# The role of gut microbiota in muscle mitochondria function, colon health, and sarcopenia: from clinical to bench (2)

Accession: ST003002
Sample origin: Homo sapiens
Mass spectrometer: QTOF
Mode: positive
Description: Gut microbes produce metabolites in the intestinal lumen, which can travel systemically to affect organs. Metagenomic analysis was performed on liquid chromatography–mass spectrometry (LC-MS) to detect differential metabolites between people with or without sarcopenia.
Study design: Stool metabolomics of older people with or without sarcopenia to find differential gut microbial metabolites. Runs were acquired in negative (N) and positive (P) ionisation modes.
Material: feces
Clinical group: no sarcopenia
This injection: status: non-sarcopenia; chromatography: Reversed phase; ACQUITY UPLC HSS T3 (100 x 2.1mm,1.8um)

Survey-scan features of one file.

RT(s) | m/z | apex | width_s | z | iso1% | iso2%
54 | 336.974 | 3.4e2 | 2 | - | - | -
54 | 75.982 | 3.0e2 | 3 | - | - | -
54 | 112.087 | 9.3e2 | 4 | - | - | -
54 | 156.149 | 8.7e2 | 3 | - | - | -
54 | 247.004 | 8.1e2 | 3 | - | - | -
54 | 117.102 | 7.6e2 | 5 | - | - | -
54 | 102.970 | 7.2e2 | 5 | - | - | -
54 | 95.062 | 7.1e2 | 2 | - | - | -
54 | 130.513 | 5.6e2 | 4 | - | - | -
54 | 200.175 | 5.4e2 | 4 | - | - | -
54 | 292.995 | 4.6e2 | 6 | - | - | -
54 | 91.504 | 4.1e2 | 4 | - | - | -
54 | 50.973 | 2.8e2 | 4 | - | - | -
55 | 214.981 | 7.8e2 | 5 | - | - | -
55 | 119.001 | 3.9e2 | 3 | - | - | -
55 | 102.999 | 3.4e2 | 7 | - | - | -
55 | 409.963 | 2.7e2 | 4 | - | - | -
55 | 51.477 | 8.0e2 | 8 | - | - | -
55 | 194.962 | 7.7e2 | 12 | - | - | -
55 | 104.993 | 7.4e2 | 7 | - | - | -
55 | 98.497 | 6.7e2 | 12 | - | - | -
55 | 185.164 | 6.0e2 | 4 | - | - | -
55 | 243.997 | 3.3e2 | 3 | - | - | -
55 | 308.973 | 3.0e2 | 5 | - | - | -
55 | 276.978 | 3.0e2 | 3 | - | - | -
56 | 137.503 | 4.4e2 | 6 | - | - | -
56 | 292.956 | 4.1e2 | 10 | - | - | -
56 | 216.978 | 3.7e2 | 3 | - | - | -
56 | 99.991 | 3.7e2 | 3 | - | - | -
56 | 393.988 | 3.1e2 | 2 | - | - | -
56 | 179.964 | 7.4e2 | 7 | - | - | -
56 | 152.022 | 3.5e2 | 2 | - | - | -
56 | 93.058 | 2.7e2 | 2 | - | - | -
57 | 213.123 | 4.4e2 | 3 | - | - | -
57 | 218.069 | 9.0e2 | 3 | - | - | -
57 | 357.249 | 5.4e2 | 3 | - | - | -
57 | 62.991 | 3.5e2 | 11 | - | - | -
58 | 216.207 | 1.1e3 | 2 | - | - | -
58 | 82.065 | 8.3e2 | 3 | - | - | -
58 | 116.107 | 5.8e2 | 3 | - | - | -
58 | 206.165 | 5.6e2 | 3 | - | - | -
58 | 245.150 | 3.5e2 | 2 | - | - | -
58 | 130.087 | 3.3e2 | 6 | - | - | -
58 | 301.259 | 1.0e3 | 2 | - | - | -
58 | 165.103 | 7.1e2 | 2 | - | - | -
58 | 135.091 | 4.8e2 | 4 | - | - | -
58 | 309.032 | 4.1e2 | 3 | - | - | -
58 | 62.019 | 3.7e2 | 8 | - | - | -
59 | 105.982 | 1.1e3 | 10 | - | - | -
59 | 182.117 | 6.9e2 | 2 | - | - | -
59 | 98.470 | 4.5e2 | 7 | - | - | -
59 | 223.021 | 3.6e2 | 10 | - | - | -
59 | 270.976 | 6.3e2 | 9 | - | - | -
59 | 148.971 | 3.9e2 | 6 | - | - | -
60 | 329.988 | 1.1e3 | 10 | - | - | -
60 | 112.021 | 5.7e2 | 3 | - | - | -
60 | 126.037 | 6.8e2 | 3 | - | - | -
60 | 150.951 | 5.7e2 | 9 | - | - | -
60 | 133.060 | 5.4e2 | 2 | - | - | -
60 | 249.980 | 3.8e2 | 9 | - | - | -
61 | 65.994 | 6.5e2 | 13 | - | - | -
61 | 117.055 | 5.5e2 | 3 | - | - | -
61 | 70.065 | 3.9e2 | 4 | - | - | -
62 | 209.964 | 9.5e2 | 10 | - | - | -
62 | 149.107 | 7.7e2 | 3 | - | - | -
62 | 85.029 | 3.1e2 | 4 | - | - | -
62 | 146.093 | 8.0e2 | 3 | - | - | -
62 | 122.003 | 3.3e2 | 4 | - | - | -
63 | 61.011 | 1.1e3 | 12 | - | - | -
63 | 138.000 | 7.2e2 | 6 | - | - | -
63 | 167.117 | 4.0e2 | 2 | - | - | -
63 | 224.128 | 7.7e2 | 10 | - | - | -
63 | 102.128 | 5.4e2 | 2 | - | - | -
63 | 137.107 | 4.4e2 | 3 | - | - | -
63 | 308.973 | 3.6e2 | 4 | - | - | -
64 | 204.102 | 1.0e3 | 6 | - | - | -
64 | 206.118 | 7.1e2 | 2 | - | - | -
64 | 491.245 | 5.4e2 | 8 | - | - | -
64 | 137.504 | 4.2e2 | 4 | - | - | -
64 | 230.959 | 5.1e2 | 4 | - | - | -
64 | 335.991 | 2.8e2 | 3 | - | - | -
65 | 139.050 | 4.9e2 | 6 | - | - | -
66 | 96.044 | 9.0e2 | 4 | - | - | -
67 | 189.124 | 6.3e2 | 5 | - | - | -
67 | 134.059 | 4.4e2 | 3 | - | - | -
67 | 123.044 | 1.0e3 | 3 | - | - | -
67 | 420.139 | 9.9e2 | 3 | - | - | -
67 | 226.109 | 9.8e2 | 2 | - | - | -
67 | 133.032 | 9.5e2 | 2 | - | - | -
67 | 119.035 | 7.0e2 | 2 | - | - | -
67 | 203.140 | 6.7e2 | 4 | - | - | -
67 | 235.118 | 6.5e2 | 5 | - | - | -
67 | 168.065 | 6.0e2 | 2 | - | - | -
67 | 233.149 | 5.9e2 | 4 | - | - | -
67 | 219.133 | 5.7e2 | 3 | - | - | -
67 | 210.112 | 5.5e2 | 18 | - | - | -
67 | 231.144 | 4.6e2 | 3 | - | - | -
67 | 112.050 | 3.9e2 | 3 | - | - | -
67 | 188.127 | 3.8e2 | 2 | - | - | -
67 | 94.041 | 3.3e2 | 10 | - | - | -
67 | 199.108 | 3.0e2 | 2 | - | - | -
68 | 230.114 | 9.3e2 | 3 | - | - | -
68 | 236.113 | 6.8e2 | 2 | - | - | -
68 | 116.071 | 6.2e2 | 4 | - | - | -
68 | 288.193 | 6.0e2 | 4 | - | - | -
68 | 601.171 | 5.3e2 | 2 | - | - | -
68 | 119.049 | 5.1e2 | 2 | - | - | -
68 | 91.055 | 4.9e2 | 2 | - | - | -
68 | 289.140 | 4.0e2 | 2 | - | - | -
68 | 158.118 | 3.8e2 | 3 | - | - | -
68 | 184.107 | 3.6e2 | 2 | - | - | -
68 | 127.039 | 3.3e2 | 3 | - | - | -
68 | 616.127 | 3.0e2 | 2 | - | - | -
68 | 383.154 | 1.1e3 | 6 | - | - | -
68 | 221.102 | 1.1e3 | 4 | - | - | -
68 | 301.087 | 8.5e2 | 4 | - | - | -
68 | 258.181 | 7.5e2 | 5 | - | - | -
68 | 499.132 | 7.0e2 | 4 | - | - | -
68 | 185.081 | 5.6e2 | 5 | - | - | -
68 | 159.029 | 4.0e2 | 2 | - | - | -
68 | 211.055 | 3.8e2 | 4 | - | - | -
68 | 213.123 | 3.7e2 | 9 | - | - | -
68 | 208.096 | 3.5e2 | 4 | - | - | -
68 | 243.135 | 3.0e2 | 2 | - | - | -
69 | 454.075 | 8.6e2 | 3 | - | - | -
69 | 162.013 | 4.2e2 | 3 | - | - | -
70 | 237.087 | 5.5e2 | 2 | - | - | -
70 | 244.202 | 4.8e2 | 2 | - | - | -
70 | 229.118 | 4.2e2 | 2 | - | - | -
70 | 120.081 | 3.9e2 | 5 | - | - | -
70 | 91.015 | 3.3e2 | 2 | - | - | -
70 | 77.039 | 8.7e2 | 3 | - | - | -
70 | 570.217 | 8.2e2 | 3 | - | - | -
70 | 84.045 | 3.8e2 | 3 | - | - | -
70 | 132.958 | 3.1e2 | 3 | - | - | -
70 | 247.128 | 2.8e2 | 3 | - | - | -
71 | 174.124 | 6.8e2 | 5 | - | - | -
71 | 401.164 | 5.5e2 | 5 | - | - | -
71 | 224.091 | 3.1e2 | 6 | - | - | -
71 | 142.123 | 9.4e2 | 5 | - | - | -
71 | 184.133 | 4.4e2 | 5 | - | - | -
71 | 237.124 | 3.9e2 | 3 | - | - | -
71 | 141.066 | 3.9e2 | 5 | - | - | -
72 | 305.055 | 7.4e2 | 4 | - | - | -
72 | 308.084 | 4.8e2 | 4 | - | - | -
72 | 233.044 | 4.8e2 | 2 | - | - | -
72 | 301.143 | 4.2e2 | 2 | - | - | -
72 | 131.118 | 4.2e2 | 23 | - | - | -
72 | 168.065 | 3.9e2 | 5 | - | - | -
72 | 248.063 | 3.5e2 | 5 | - | - | -
72 | 198.160 | 2.6e2 | 3 | - | - | -
72 | 231.083 | 1.1e3 | 10 | - | - | -
72 | 176.065 | 5.8e2 | 3 | - | - | -
72 | 83.050 | 3.6e2 | 5 | - | - | -
72 | 140.071 | 3.5e2 | 4 | - | - | -
72 | 266.186 | 3.2e2 | 3 | - | - | -
72 | 252.977 | 2.4e2 | 3 | - | - | -
73 | 209.129 | 9.7e2 | 7 | - | - | -
73 | 107.073 | 8.0e2 | 9 | - | - | -
73 | 308.124 | 5.5e2 | 6 | - | - | -
73 | 187.155 | 4.5e2 | 2 | - | - | -
73 | 292.101 | 4.5e2 | 3 | - | - | -
73 | 308.171 | 3.8e2 | 4 | - | - | -
74 | 142.097 | 7.2e2 | 4 | - | - | -
74 | 142.087 | 5.7e2 | 3 | - | - | -
74 | 163.122 | 3.7e2 | 4 | - | - | -
74 | 240.088 | 3.3e2 | 9 | - | - | -
74 | 113.994 | 5.9e2 | 3 | - | - | -
74 | 283.057 | 5.6e2 | 2 | - | - | -
74 | 186.056 | 4.8e2 | 6 | - | - | -
74 | 167.023 | 4.6e2 | 3 | - | - | -
74 | 314.005 | 3.1e2 | 2 | - | - | -
74 | 205.050 | 2.9e2 | 3 | - | - | -
75 | 234.135 | 1.1e3 | 10 | - | - | -
75 | 202.033 | 5.2e2 | 3 | - | - | -
75 | 221.027 | 4.3e2 | 3 | - | - | -
75 | 149.046 | 3.8e2 | 2 | - | - | -
75 | 286.139 | 3.6e2 | 4 | - | - | -
75 | 403.145 | 6.6e2 | 5 | - | - | -
75 | 208.097 | 4.4e2 | 25 | - | - | -
75 | 257.977 | 3.3e2 | 4 | - | - | -
76 | 210.135 | 6.8e2 | 8 | - | - | -
76 | 836.221 | 6.3e2 | 5 | 1 | 45 | -
76 | 351.104 | 4.3e2 | 3 | - | - | -
76 | 821.261 | 3.0e2 | 4 | - | - | -
76 | 251.074 | 6.9e2 | 2 | - | - | -
76 | 246.040 | 4.6e2 | 7 | - | - | -
77 | 201.102 | 7.6e2 | 6 | - | - | -
77 | 267.056 | 6.7e2 | 3 | - | - | -
77 | 162.054 | 6.5e2 | 5 | - | - | -
77 | 311.095 | 6.2e2 | 3 | - | - | -
77 | 310.176 | 4.2e2 | 31 | - | - | -
77 | 226.107 | 4.0e2 | 2 | - | - | -
77 | 294.154 | 4.0e2 | 8 | - | - | -
77 | 143.071 | 3.9e2 | 5 | - | - | -
77 | 292.139 | 3.2e2 | 6 | - | - | -
77 | 68.994 | 2.8e2 | 4 | - | - | -
77 | 130.978 | 2.3e2 | 3 | - | - | -
77 | 204.008 | 7.3e2 | 4 | - | - | -
77 | 82.015 | 4.3e2 | 4 | - | - | -
